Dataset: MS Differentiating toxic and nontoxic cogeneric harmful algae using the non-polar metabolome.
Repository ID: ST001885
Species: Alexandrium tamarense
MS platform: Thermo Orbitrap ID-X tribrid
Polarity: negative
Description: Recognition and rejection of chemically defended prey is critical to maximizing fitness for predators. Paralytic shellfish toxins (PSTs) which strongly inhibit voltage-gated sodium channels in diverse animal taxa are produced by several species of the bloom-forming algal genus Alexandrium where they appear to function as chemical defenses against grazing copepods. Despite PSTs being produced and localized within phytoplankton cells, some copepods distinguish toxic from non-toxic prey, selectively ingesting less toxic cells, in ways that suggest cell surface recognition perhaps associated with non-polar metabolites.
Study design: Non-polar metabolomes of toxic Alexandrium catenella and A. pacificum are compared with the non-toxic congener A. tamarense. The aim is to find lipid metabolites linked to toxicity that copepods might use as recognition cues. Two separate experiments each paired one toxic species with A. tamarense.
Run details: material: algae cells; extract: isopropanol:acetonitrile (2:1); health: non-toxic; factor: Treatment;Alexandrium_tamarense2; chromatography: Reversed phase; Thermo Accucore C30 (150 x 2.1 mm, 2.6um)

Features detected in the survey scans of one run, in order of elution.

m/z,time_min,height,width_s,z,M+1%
958.567,3.07,1.5e5,2,-,-
802.548,3.07,1.5e5,3,-,-
898.573,3.07,1.3e5,6,-,-
750.514,3.07,1.3e5,5,-,-
891.657,3.07,1.3e5,3,-,-
1075.622,3.07,1.2e5,4,-,-
817.502,3.08,7.0e5,3,-,-
1093.617,3.08,6.8e5,4,1,64
781.478,3.08,6.4e5,4,1,35
764.436,3.08,5.7e5,3,1,32
505.333,3.08,4.4e5,3,1,43
619.436,3.08,4.1e5,4,1,35
554.487,3.08,2.8e5,12,-,-
672.497,3.08,1.9e5,4,1,33
929.473,3.08,1.9e5,3,1,80
832.476,3.08,1.7e5,5,-,-
957.704,3.08,1.7e5,3,1,58
612.430,3.08,1.4e5,5,-,-
323.013,3.08,1.3e5,29,-,-
499.321,3.08,1.3e5,3,-,-
814.531,3.08,1.3e5,3,-,-
358.994,3.08,1.2e5,5,-,-
567.499,3.09,4.8e5,9,1,32
704.495,3.09,4.1e5,4,1,36
159.975,3.09,2.8e5,3,-,-
384.189,3.09,2.7e5,3,-,-
686.477,3.09,2.0e5,3,-,-
678.495,3.09,1.9e5,8,1,51
341.004,3.09,1.9e5,14,-,-
805.467,3.09,1.8e5,2,-,-
605.397,3.09,1.8e5,3,-,-
767.478,3.09,1.6e5,3,-,-
502.355,3.09,1.5e5,4,-,-
926.658,3.09,1.5e5,5,-,-
641.463,3.09,1.3e5,6,-,-
715.456,3.09,1.3e5,5,-,-
226.995,3.09,1.3e5,6,-,-
672.461,3.09,1.2e5,5,-,-
669.404,3.10,6.9e5,4,1,40
509.459,3.10,6.6e5,8,1,33
702.472,3.10,2.2e5,4,1,47
707.583,3.10,1.9e5,3,-,-
792.473,3.10,1.9e5,4,-,-
792.514,3.10,1.6e5,4,-,-
607.411,3.10,1.5e5,2,-,-
1612.010,3.10,1.5e5,3,1,76
1687.093,3.10,1.5e5,5,1,127
855.595,3.11,4.3e5,4,1,50
760.455,3.11,4.3e5,3,1,49
1543.056,3.11,3.4e5,3,1,109
896.517,3.11,3.3e5,3,1,63
283.265,3.11,2.7e5,4,-,-
173.435,3.11,2.5e5,4,-,-
795.506,3.11,2.1e5,3,-,-
797.506,3.11,1.4e5,4,-,-
1253.774,3.12,2.5e5,4,1,61
953.494,3.12,2.1e5,3,1,62
1592.018,3.12,2.0e5,2,1,67
611.377,3.12,1.9e5,6,-,-
1673.100,3.12,1.8e5,3,1,134
744.460,3.12,1.7e5,3,1,59
801.472,3.12,1.3e5,3,-,-
834.607,3.12,1.3e5,3,-,-
729.471,3.12,2.5e5,4,-,-
749.569,3.12,1.2e5,4,-,-
763.389,3.13,3.3e5,4,-,-
939.530,3.14,7.5e5,4,1,69
662.446,3.14,4.3e5,4,-,-
729.516,3.14,3.7e5,6,1,40
791.511,3.14,2.6e5,8,-,-
696.542,3.14,2.6e5,4,1,47
231.932,3.14,1.8e5,8,-,-
775.516,3.14,1.3e5,6,-,-
741.472,3.15,7.6e5,4,1,41
574.414,3.15,5.2e5,4,1,46
1055.595,3.15,4.4e5,4,1,60
840.568,3.15,3.3e5,7,-,-
729.472,3.15,2.7e5,3,1,60
1031.596,3.15,2.6e5,4,1,74
1131.666,3.15,2.5e5,3,1,52
920.648,3.15,1.5e5,4,-,-
768.527,3.15,1.3e5,3,-,-
673.468,3.16,5.4e5,11,1,59
397.369,3.16,3.8e5,4,1,31
1253.825,3.16,2.2e5,3,1,89
703.456,3.16,2.2e5,7,-,-
717.495,3.16,1.9e5,7,1,58
455.354,3.16,1.6e5,3,-,-
694.571,3.16,1.4e5,3,-,-
715.479,3.16,1.4e5,12,-,-
816.517,3.16,1.3e5,4,-,-
1583.981,3.16,1.2e5,3,-,-
539.506,3.16,1.2e5,13,-,-
741.495,3.17,6.4e5,4,1,58
831.455,3.17,6.4e5,4,1,42
686.477,3.17,6.2e5,4,1,49
1527.942,3.17,6.0e5,3,1,91
479.448,3.17,5.8e5,4,1,31
641.478,3.17,5.5e5,3,1,42
766.547,3.17,4.2e5,3,1,36
453.395,3.17,4.0e5,4,1,35
651.557,3.17,3.8e5,6,1,43
692.421,3.17,3.6e5,3,-,-
885.537,3.17,3.3e5,3,1,57
170.833,3.17,3.0e5,3,-,-
955.564,3.17,3.0e5,4,1,43
728.459,3.17,2.9e5,4,-,-
495.370,3.17,2.7e5,3,1,41
680.510,3.17,2.3e5,3,-,-
647.453,3.17,2.1e5,5,1,49
665.572,3.17,1.9e5,6,1,46
769.465,3.17,1.8e5,3,-,-
679.552,3.17,1.7e5,4,1,44
481.463,3.17,1.7e5,8,-,-
677.572,3.17,1.6e5,5,-,-
1615.028,3.17,1.5e5,2,-,-
664.451,3.17,1.4e5,8,-,-
605.551,3.17,1.4e5,14,-,-
723.578,3.17,1.3e5,4,-,-
663.557,3.17,1.2e5,4,-,-
664.479,3.18,6.5e5,4,1,44
197.808,3.18,6.4e5,3,-,-
195.811,3.18,5.4e5,3,-,-
439.380,3.18,4.6e5,4,1,35
199.805,3.18,3.3e5,2,-,-
493.427,3.18,2.9e5,5,-,-
549.490,3.18,2.5e5,8,1,44
411.384,3.18,2.5e5,3,-,-
423.384,3.18,2.4e5,4,-,-
577.483,3.18,2.2e5,3,-,-
172.830,3.18,2.1e5,3,-,-
481.427,3.18,2.0e5,4,1,30
607.567,3.18,1.9e5,5,-,-
595.494,3.18,1.7e5,4,-,-
345.104,3.18,1.7e5,3,-,-
485.433,3.18,1.7e5,4,-,-
580.502,3.18,1.6e5,5,-,-
733.574,3.18,1.6e5,4,1,62
619.530,3.18,1.5e5,12,-,-
639.382,3.18,1.3e5,4,-,-
651.503,3.18,1.2e5,5,-,-
511.438,3.18,1.2e5,10,-,-
839.564,3.19,7.6e5,7,-,-
665.463,3.19,6.8e5,4,1,62
1535.981,3.19,5.3e5,3,1,134
807.482,3.19,4.0e5,3,-,-
638.446,3.19,1.3e5,3,-,-
981.580,3.20,4.9e5,4,1,92
479.411,3.20,3.9e5,11,1,35
1143.633,3.20,3.5e5,3,1,60
931.489,3.20,2.7e5,2,-,-
600.430,3.20,2.6e5,5,1,39
1590.024,3.20,1.5e5,2,1,117
1763.073,3.20,1.4e5,2,-,-
877.216,3.20,1.3e5,3,1,75
737.521,3.20,1.3e5,6,-,-
885.499,3.21,5.8e5,4,1,50
1635.065,3.21,3.1e5,3,1,94
816.481,3.21,2.0e5,4,-,-
1689.109,3.22,4.8e5,3,1,103
1111.589,3.22,1.4e5,4,-,-
837.516,3.23,5.5e5,4,1,52
1915.199,3.23,3.9e5,3,1,121
832.512,3.23,2.7e5,7,1,65
772.558,3.23,1.9e5,4,1,57
721.469,3.23,1.5e5,4,1,50
1065.271,3.23,1.5e5,4,1,58
984.583,3.24,6.4e5,4,1,58
788.486,3.24,4.5e5,4,-,-
906.567,3.24,3.3e5,4,1,69
731.558,3.24,2.3e5,6,1,53
932.692,3.24,1.8e5,4,-,-
997.595,3.24,1.6e5,4,1,40
828.548,3.24,3.3e5,4,1,46
931.564,3.24,3.0e5,4,1,68
751.467,3.25,1.5e5,3,-,-
856.559,3.25,1.2e5,5,1,83
1739.124,3.26,1.7e5,3,1,115
459.327,3.26,1.5e5,5,-,-
791.488,3.27,5.7e5,6,1,49
818.496,3.27,3.4e5,3,1,55
959.720,3.27,1.4e5,8,-,-
839.498,3.28,7.2e5,5,1,42
691.456,3.28,4.8e5,4,1,35
753.472,3.28,3.2e5,6,-,-
739.479,3.28,1.5e5,4,-,-
756.542,3.28,1.2e5,3,-,-
743.511,3.29,6.5e5,4,1,41
772.491,3.29,4.1e5,4,-,-
569.421,3.29,3.2e5,4,1,47
935.514,3.29,3.1e5,6,1,64
649.468,3.29,2.9e5,8,1,38
806.535,3.29,2.8e5,6,1,65
679.588,3.29,2.5e5,6,1,46
693.567,3.29,2.0e5,11,-,-
674.472,3.29,1.7e5,4,-,-
790.548,3.29,1.3e5,4,-,-
609.510,3.29,1.3e5,13,-,-
1422.993,3.30,5.7e5,3,1,80
1639.093,3.30,4.8e5,4,1,105
